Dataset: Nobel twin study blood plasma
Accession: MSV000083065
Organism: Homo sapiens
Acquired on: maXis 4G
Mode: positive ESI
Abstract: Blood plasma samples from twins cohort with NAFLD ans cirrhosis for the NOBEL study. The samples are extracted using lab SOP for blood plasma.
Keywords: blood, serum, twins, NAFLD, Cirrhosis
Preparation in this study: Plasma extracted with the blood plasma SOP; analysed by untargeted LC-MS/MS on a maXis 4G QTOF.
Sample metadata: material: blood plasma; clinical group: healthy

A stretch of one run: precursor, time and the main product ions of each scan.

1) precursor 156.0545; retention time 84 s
strong (>30%): 113.9637
medium (5-30%): 131.9756 139.0670 99.1155 113.0545 112.1113 113.0725 80.9973 106.9887 153.0300 114.9805 120.0667

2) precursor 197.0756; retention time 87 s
strong (>30%): 115.0333 156.0541 106.0266
medium (5-30%): 147.0502 175.0277 88.0181 193.0338 97.0224 121.0318 157.0179 144.0311 110.9743 136.0778 126.0463 74.9776 124.0331 157.0530 115.0100 163.0460 121.0165 177.0750 130.0853 179.1048 155.0267 121.0740 140.0069 157.9751 116.0712

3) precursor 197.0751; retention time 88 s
strong (>30%): 156.0536 115.0334
medium (5-30%): 175.0293 97.0231 106.0287 157.0179 83.0480 121.0289 96.0330 158.0568 193.0395 129.0186 125.0719 170.1562 124.0377 180.0652 125.0203 161.0082 189.0428 86.0170 146.0553 149.9546 155.0467 180.0226
weak (<5%): 179.1433 91.0735 91.0553 129.0412

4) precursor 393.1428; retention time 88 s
strong (>30%): 311.1021 293.0898 265.1004
medium (5-30%): 275.0843 193.0364 157.0180 283.1029 347.1903 173.8663 237.0356 244.0270 294.0973 219.0478 136.9315 184.9920 275.0537 291.0948 180.9863 149.0157 301.0685 219.0851 312.1111 197.0348 181.0474 266.0999 276.0974 251.0222 315.1861

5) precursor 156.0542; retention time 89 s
strong (>30%): 113.9638 131.9754
medium (5-30%): 94.0275 106.9909 109.0228 98.0612 114.0546 154.0557 137.0547 123.0311 99.0899 125.0009 109.0804 138.9510

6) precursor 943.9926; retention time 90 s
strong (>30%): 944.0002
medium (5-30%): 104.1105 225.0502 664.0208 494.6645 172.1071 697.9071 374.0252 670.2139 786.3848 440.0832 545.9658 552.5698 282.8616 671.9321 354.0108 540.4910 620.9981 816.8385 875.0395 664.6202 332.0225 484.8842 795.9828 469.9889 483.1006 602.8774 728.0004

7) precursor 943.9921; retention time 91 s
strong (>30%): 943.9890
medium (5-30%): 302.7920 268.0815 456.3572 460.0310 569.1264 618.9560 688.1191 248.2228 328.1649 79.0266 449.7014 941.4745 511.1073 448.8938 686.9118 90.0898 595.1993 281.1155 433.9423 259.9350 595.4181 502.0438 689.0225 565.1045 684.0355 545.7909 825.4820

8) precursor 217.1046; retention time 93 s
strong (>30%): 217.1036
medium (5-30%): 172.1110 198.0774 107.0451 126.0946 196.1281 190.9739 157.0844 172.1378 150.9897 90.0942 113.0188 133.0644 181.0752 146.9957 127.0226 158.9690 191.1118
weak (<5%): 177.9982 214.1945 152.9928 191.0576 78.9943 201.0033 127.1294 170.0821 182.0781 177.0936

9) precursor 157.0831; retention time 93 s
strong (>30%): 157.0817
medium (5-30%): 133.9714 136.0368 83.0580 123.0740 126.0500 116.9736 139.1121 141.0681 144.0939 117.9575

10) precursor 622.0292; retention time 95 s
strong (>30%): 205.0979 188.0700 622.0303
medium (5-30%): 146.0599 206.1005 189.0721 540.0017
weak (<5%): 159.0913 409.1841 475.9924 118.0615 170.0635 144.0793 130.0646 204.9733 227.0801 207.1010 143.0768

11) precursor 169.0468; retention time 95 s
strong (>30%): 115.0534 142.0677 151.0828 139.0323
medium (5-30%): 167.0360 143.0732 122.0856 116.0560 145.0737 108.0679 124.9514 150.0951 107.0517 83.0460

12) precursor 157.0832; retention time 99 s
strong (>30%): 157.0835 112.1112
medium (5-30%): 95.0836 113.1151 86.9747 97.0661 130.0635 110.0694 88.0349 116.9735 97.9909 115.9605 115.1244 134.0106
weak (<5%): 139.9789

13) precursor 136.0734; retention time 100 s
strong (>30%): 124.0312 124.0460 89.0613 126.0440
medium (5-30%): 120.0386

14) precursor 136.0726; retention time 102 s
strong (>30%): 136.0749
medium (5-30%): 124.0492 117.0931 94.0406 75.0434

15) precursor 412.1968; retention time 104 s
strong (>30%): 412.1964
medium (5-30%): 236.1672
weak (<5%): 361.0484 303.1022 348.6768 237.1739 394.1265 271.0691 294.8409 145.0509 376.9323 175.0349 175.9995 394.1828 195.9341 209.0656 253.1105 285.2922 372.1474 240.0797 241.0675 266.0098 232.9887 305.0928 405.1794 410.1626 277.0426 243.9983

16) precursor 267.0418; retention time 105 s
strong (>30%): 113.9626 244.0284 97.9691 131.9742
medium (5-30%): 226.0188 130.9797 129.9607 111.9826 153.9937 172.0029 90.9470 112.9680 245.0249 123.9836 147.9664 190.0145 102.9468 148.9824 163.0790 116.9605 158.0083 141.9898 149.0588 114.9486 140.0017 261.9756 134.9764 88.9325

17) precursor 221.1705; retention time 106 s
strong (>30%): 221.1701
medium (5-30%): 102.0915 123.1144 146.0247 87.0462 87.0314 149.0160 203.0905 124.1196 204.1069 81.0732 179.0121 192.0731 208.1241 85.0259 163.0766 205.0983 196.9715 117.0520 164.0752
weak (<5%): 167.0361 194.0404 162.0849 124.9977 203.8633 127.0590

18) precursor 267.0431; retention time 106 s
strong (>30%): 244.0270 97.9686 113.9636 131.9739 130.0493
medium (5-30%): 172.0052 148.9760 114.9606 176.0920 111.9811 149.9861 262.0294 89.9410 175.0441 128.9518 159.0365 233.0587 249.0901 124.9710 129.9619 148.0629 150.0526 227.9625 189.0329 142.9549 169.0151 99.9418 156.9551

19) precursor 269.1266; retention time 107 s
strong (>30%): 269.1279 210.0512
medium (5-30%): 182.0559 184.9959 110.9516 167.0728 211.0950 226.1446 114.9616 83.0837 156.9705 183.0679 209.0903 212.1032 113.9631 161.1371 167.1388 224.1087 227.0217 237.2088 251.0757 97.9645 139.9979

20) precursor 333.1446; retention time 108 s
strong (>30%): 333.1454 252.1014 315.1319 298.1110
medium (5-30%): 316.1418 210.0891 238.0832 182.0963 331.2224 297.1246 211.0953 255.1182 239.0938 270.1151 196.1084 242.1042 182.0296 292.6871 195.0680 224.1020 181.0837 208.1156 212.1089 221.0822 209.0738 271.2421 130.0630 181.0605

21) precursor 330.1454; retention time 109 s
strong (>30%): 330.1464 271.1079
medium (5-30%): 243.1107 313.1223 272.1108 215.1159 197.1066 228.0831 267.1126 256.0836 314.1118 159.0870
weak (<5%): 105.0340 256.9264 122.0427 158.0813 151.0729 252.0893 205.1582 216.1209 219.1207 126.9749 129.1000 250.8283 269.0996 313.0056 155.0148 245.1241

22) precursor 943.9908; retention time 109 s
strong (>30%): 943.9976
medium (5-30%): 197.0989 299.1166 173.0711 615.2509 225.1229 734.9672 822.0498 858.3110 674.9905 339.1308 690.9708 126.0574 310.9655 542.1591 806.5118 380.4434 435.9954 513.5797 717.0421 756.1239 323.1126 455.1161 532.0386 748.0515 187.0707 196.1004 546.9270

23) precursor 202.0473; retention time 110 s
strong (>30%): 202.0483
medium (5-30%): 136.9525 90.9491 160.9644 141.9549 159.0779 179.0316 146.0616 195.9608 177.9863 101.0560 159.9725 165.0057 195.9929 165.0738 179.0126 167.0750 185.9888 131.9602 98.9820 77.0053 135.0901 151.0267 176.9810 176.1435 158.9860

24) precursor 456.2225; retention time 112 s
strong (>30%): 456.2245
medium (5-30%): 222.0305 215.1382 345.0300 358.9661 128.9845 187.0316 342.9791 126.0550 271.1585 330.0488 258.9807 354.4124 280.1846 338.1769 392.1301 289.0251 404.9460 354.0595 312.1265 391.6522 254.9805 269.0175 331.2168 359.1398 453.1715 454.2118 254.0316

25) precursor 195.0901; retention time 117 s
strong (>30%): 195.0874
medium (5-30%): 138.0659 170.9721 174.0900 172.9785 140.9795 95.0821 175.0638 167.1178 174.0080 138.0421 179.1313 128.9439 135.0423 139.9396 191.0277 88.0819
weak (<5%): 190.9628 116.9273 177.0623 180.1392 179.1081 134.0757

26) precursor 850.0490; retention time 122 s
strong (>30%): 807.9998 232.9864
medium (5-30%): 442.9841 850.0446 809.0019 438.0380 175.9865 233.9904 226.9738 443.9882 225.9272 244.9803 248.9153 451.0045 809.9931 411.9322 470.9746 523.9394 471.9665 675.9765 245.9362 173.9970 247.9309 356.9099 228.9059 201.1197 495.9900 646.9660

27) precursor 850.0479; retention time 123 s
strong (>30%): 807.9989
medium (5-30%): 232.9840 809.0010 850.0424 233.9920 664.9630 442.9763 320.9225 293.0195
weak (<5%): 276.9696 228.9104 837.3583 236.9565 443.0150 227.9260 234.9745 451.9409 155.9883 412.9402 655.9665 583.9729 299.9338 652.7921 807.3262 262.9880 244.9854 443.9831 421.0078

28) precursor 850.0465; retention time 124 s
strong (>30%): 808.0003 232.9827
medium (5-30%): 850.0426 675.9783 808.9832 451.9533 442.9841 420.9984 227.9314 328.9723 795.4916 427.0061 472.0414 543.9587 656.9841 663.8577 563.0472 655.9789 182.9700 438.0157 488.9697 509.0888 248.9169 355.9780 568.0710 718.8862 389.1788 442.1443

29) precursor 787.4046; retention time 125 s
strong (>30%): 599.3850
medium (5-30%): 216.1189 298.1989 600.3992 159.0621 600.3678 732.1913 224.1061 343.0507 232.9815 217.1249 485.2927 202.1130 298.9178 282.9195 125.9375 690.1516 331.1308 702.0162 153.0253 385.9483 394.1619 672.9372 198.1295 369.9803 268.0240 505.8995 694.8625

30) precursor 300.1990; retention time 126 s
strong (>30%): 300.1989 250.1540
medium (5-30%): 245.1511 230.1400 143.0927 123.0753 216.1280 155.1055 162.0735 115.0337 123.1191 202.1040 125.0525 151.9823 137.0745 155.0474 228.0737 237.2153 246.1511 132.0649 227.1409 152.0588 224.9031 238.0735 190.9615 210.0810
weak (<5%): 179.1033 277.9561

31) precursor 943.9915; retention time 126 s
strong (>30%): 944.0029
medium (5-30%): 193.0939 728.9334 171.0999 672.0208 123.0803 497.0124 232.9960 175.0287 566.9931 251.9939 826.9776 638.0768 130.0639 410.9467 702.2123 203.0616 460.9903 463.9213 803.9133 123.0415 508.9139 648.0641 396.9958 407.1172 790.0579 885.9614 452.0214

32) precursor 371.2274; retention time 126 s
strong (>30%): 371.2284
medium (5-30%): 89.0600 177.1076 133.0828 327.2032 369.2985 253.0405 355.0700 275.9855 244.9778 288.0308 199.0227 163.0065 185.1172 199.0381 281.2417 197.1246 163.0279 226.9631 369.1992 132.1028 283.0772 331.0088 262.9886 290.9961 329.0569 84.0792 177.0520

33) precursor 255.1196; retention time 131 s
strong (>30%): 255.1226 181.0832
medium (5-30%): 123.0391 195.1026 201.9245 191.9639 193.0869 168.9442 211.1340 213.1118 125.0247 134.9663 193.1416 215.0276 244.1673 211.0252 84.9575 145.0556 229.0070 202.1231 207.1488 167.0410 240.0118 149.0580 159.0289 185.1205 237.1324 176.0699

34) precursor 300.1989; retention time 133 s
strong (>30%): 300.1988 193.1378 102.0902
medium (5-30%): 123.1178 202.1079 216.1217 145.0479 159.0658
weak (<5%): 84.0811 217.1246 115.0395 206.1445 81.0676 95.0839 128.1039 242.1373 228.1228 203.1098 130.0646 176.0916

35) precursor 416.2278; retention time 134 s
strong (>30%): 416.2286 216.1228
medium (5-30%): 217.1291 159.0641 123.1158
weak (<5%): 176.0920 261.0656 406.7068 340.6516 347.7074 262.0113 81.0078 134.0949 321.3952 233.1654 399.1151 242.1524 126.9474 188.1511 216.8004 110.0690 202.1117 186.0251 249.1068 391.0316 307.1123 315.0709 84.0794

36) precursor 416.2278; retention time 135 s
strong (>30%): 416.2290 202.1066
medium (5-30%): 145.0508 216.1257 203.1102 232.0905 177.1128 210.1122 244.0854 89.0596 133.0841 226.0735 123.1155 414.2196 221.1376
weak (<5%): 204.1130 346.0425 273.1226 302.1505 262.0952 134.0876 229.1267 295.0184 233.1014 131.0713 217.1273 394.1164 263.0917

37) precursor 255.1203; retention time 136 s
strong (>30%): 255.1222 181.0871
medium (5-30%): 123.0408 190.0676 143.9965 193.1359 117.0535 219.1028 206.1444 195.0973 203.1098 237.1734 123.1174 212.0075 219.1323 95.0834 114.0892 196.9581 231.0313
weak (<5%): 137.0226 180.0700 138.0388 253.0081 137.0548 168.0684 238.0575 159.0212 219.2137

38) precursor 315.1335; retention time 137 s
strong (>30%): 315.1355 227.1178 287.1401
medium (5-30%): 224.1101 240.1017 213.1118 228.1195 313.1535 171.1004 137.0944 252.0961 286.1336 136.0172 300.0732 157.0177 185.1095 208.0765 286.1614 295.9994 298.0948 180.9917 214.1049 313.1116 113.0600 210.0942 251.0598 251.9820 232.9263

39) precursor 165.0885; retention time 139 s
strong (>30%): 165.0895
medium (5-30%): 84.9612 161.9678 103.0750 143.9727 119.0856 143.9972
weak (<5%): 149.0688

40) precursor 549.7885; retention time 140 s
strong (>30%): 526.9873 110.0710 526.5031 83.0616 301.0251 498.5042 175.1144 507.9932 133.9676 332.1250 545.2906 406.1942 508.0292 547.2912 322.0499 500.4300 518.5021 226.0867 120.0806 527.4911 188.0903 476.2631 324.1380 471.9901 516.4559 444.9951 519.4960 174.9446

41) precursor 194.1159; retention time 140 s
strong (>30%): 194.1145
medium (5-30%): 147.0711 123.0421 135.0899 129.0005 153.0470 98.9752 89.0619 91.0493 124.9379 136.9912 138.0657 163.0031 161.0595 135.0780 170.9825 178.0318 135.0409

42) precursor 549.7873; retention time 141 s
strong (>30%): 526.9940 549.7861
medium (5-30%): 527.4916 115.9596 283.0548 133.9665 385.0866 442.4782 507.4933 285.0102 538.5028 537.0038 136.0775 470.9864 324.1405 387.0712 528.9965 526.5036 230.0928 285.1280 110.0719 304.1919 245.1341 307.1978 528.4964 147.0760 431.4693 489.0136

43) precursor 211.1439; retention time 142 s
strong (>30%): 211.1447
medium (5-30%): 192.0726 86.0955 126.9984 175.1109 159.1185 152.9460 185.9822 136.0708 169.0154 195.1185 114.0024 143.9972 160.9862 179.1135 139.0091 183.1508 144.9650 147.1158 154.0695 195.1411 193.1606 151.0744 150.0880 142.9740

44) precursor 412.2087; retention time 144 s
strong (>30%): 412.2122 184.0710 104.1065
medium (5-30%): 371.0630 316.9633 359.0545 190.8689 307.0734 96.0499 305.0576 380.0978 138.9659 295.1100 81.0621 343.1636 136.0437 325.1188 97.0631 258.1090 279.1357 346.0152 120.0837 166.0924 394.1767 210.0470 218.9738 262.9740 333.1486

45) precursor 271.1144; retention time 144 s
strong (>30%): 271.1168
medium (5-30%): 197.0805 221.9871 137.0592 246.9598 153.1354 97.1031 131.0001 170.0769 181.1060 147.0781 213.1049 102.0556 177.0221 179.1078 139.0067 266.1025 123.0425 172.0916 95.0865 141.0895 249.0600 198.0792 200.0694 239.1263 262.0407 269.1337 139.0325

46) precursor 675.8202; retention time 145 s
strong (>30%): 675.8201
medium (5-30%): 574.2928 445.2535 428.1424 357.1798 120.0780 645.3213 179.0916 554.9054 316.1822 404.1046 181.0554 457.0725 364.1270 278.0247 340.1287 429.1326 356.9834 436.1748 562.9210 397.1435 605.3078 219.1107 226.0818 283.0196 354.1752 514.2108 290.0952

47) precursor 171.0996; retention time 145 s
strong (>30%): 171.0988
medium (5-30%): 153.0863 151.0540 139.9888 131.9297 148.0651 156.0861 125.0965 111.0824 83.0857 130.0033 146.9914 154.0841 155.0473 88.9029 165.0520 150.0129 93.0686 138.9763

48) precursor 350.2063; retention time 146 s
strong (>30%): 350.2089 250.1571 202.1079 243.1453 216.1218
medium (5-30%): 159.0615 145.0451 125.0712 209.0836 99.0463 162.0945 271.8299 284.1812 220.8743 189.0980 205.0238 295.1638 172.0165 160.0709 172.0624 101.0553 137.0555 208.9686 293.1351 161.0734 196.1178 328.9300 143.0923

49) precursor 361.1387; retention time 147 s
strong (>30%): 361.1372 273.1237 301.1202
medium (5-30%): 200.0946 333.1446 227.1197 241.0956 199.1264 279.1337 169.0732 283.1126 202.0860 266.8886 255.1037 192.0650 317.1830 303.9813 239.0802 272.1116 123.0721 182.0957 202.9977 229.9580 343.1201 183.0667 251.0412 216.8848 173.1459

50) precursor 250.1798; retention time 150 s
strong (>30%): 250.1817
medium (5-30%): 238.0454 174.0528 132.9398 241.1376 234.1123 156.9709 207.0729 100.9699 233.1475 170.0343 177.0922 139.0728 172.0368 97.0273 191.0717 146.0618 191.1093 213.1061 186.9958 168.9409 119.0821 161.0877 193.0857 185.0788 116.0466 174.9178 163.0017

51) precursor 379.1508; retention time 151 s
strong (>30%): 379.1456 182.0760
medium (5-30%): 184.9992 157.0811 340.0596 190.0474 205.0384 81.0323 299.1346 164.0732 274.9745 349.2253 148.0440 135.0072 203.0813 222.9621 313.0688 319.1529 363.1346 368.7012 207.0685 218.0853 86.0975 171.0795 287.1235 377.0728 311.1838 317.2198
